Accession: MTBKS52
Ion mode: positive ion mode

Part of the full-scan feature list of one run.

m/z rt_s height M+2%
241.878 844 1.3e1 -
206.094 845 2.6e1 -
110.021 845 2.5e1 -
226.607 845 1.5e1 -
567.309 845 1.4e1 -
101.509 845 1.3e1 -
140.995 845 4.2e1 -
186.974 846 3.1e1 -
142.988 847 2.0e1 -
101.075 848 2.6e1 -
309.088 848 1.8e1 -
301.192 848 1.6e1 -
689.364 848 1.5e1 -
594.552 848 1.4e1 -
374.280 848 7.4e1 -
262.216 848 1.9e1 -
195.130 848 1.6e1 -
225.039 848 1.5e1 -
635.321 848 1.5e1 -
600.371 849 5.9e1 -
599.362 849 4.7e1 -
235.159 849 2.6e1 -
435.049 849 1.5e1 -
437.046 849 1.4e1 -
333.137 849 5.6e1 -
141.980 849 5.3e1 -
100.016 849 1.9e1 -
245.877 849 1.9e1 -
270.057 849 1.4e1 -
137.136 849 1.3e1 -
243.874 850 4.0e1 -
616.373 850 3.3e1 -
466.405 850 1.3e1 -
1046.513 851 1.4e1 -
182.958 852 3.3e1 -
115.967 852 2.0e1 -
870.228 852 1.3e1 -
814.334 853 6.2e1 -
749.365 853 3.8e1 -
691.356 853 3.8e1 -
758.450 853 2.5e1 -
806.318 853 5.8e1 -
627.308 853 4.8e1 -
336.248 853 4.8e1 -
1095.565 853 4.3e1 -
831.227 853 2.8e1 -
701.310 853 2.1e1 -
650.342 853 2.0e1 -
1096.044 853 1.8e1 -
718.364 853 1.8e1 -
840.422 853 1.3e1 -
385.666 854 5.3e1 -
336.239 854 4.4e1 -
816.326 854 2.9e1 -
515.347 854 1.9e1 -
569.303 854 1.7e1 -
808.345 854 1.4e1 -
727.350 854 1.4e1 -
649.356 854 3.8e1 -
849.234 854 1.8e1 -
417.220 855 3.4e1 -
112.521 855 3.0e1 -
140.996 855 3.4e1 -
186.974 855 2.8e1 -
508.433 855 1.4e1 -
223.981 856 2.5e1 -
740.869 856 5.5e1 -
768.320 856 4.4e1 -
243.878 856 3.6e1 -
731.378 856 2.0e1 -
575.352 856 1.9e1 -
634.577 856 1.3e1 -
433.215 857 7.4e1 -
765.317 857 3.3e1 -
764.322 857 3.1e1 -
386.677 857 1.3e1 -
384.669 857 7.4e1 -
377.239 857 2.0e1 -
571.418 857 2.0e1 -
651.378 857 1.5e1 -
383.234 858 6.3e1 -
317.195 858 5.6e1 -
598.352 858 4.7e1 -
631.349 858 3.2e1 -
639.345 858 3.0e1 -
660.414 858 2.2e1 -
181.117 858 2.1e1 -
284.897 858 1.7e1 -
590.382 858 1.4e1 -
565.359 858 7.5e1 -
655.348 858 3.7e1 -
650.358 859 2.1e1 -
604.522 859 1.8e1 -
381.223 859 1.8e1 -
654.345 859 1.7e1 -
143.960 859 6.3e1 -
141.956 861 2.5e1 -
142.990 861 2.0e1 -
245.868 861 1.8e1 -
140.997 861 4.9e1 -
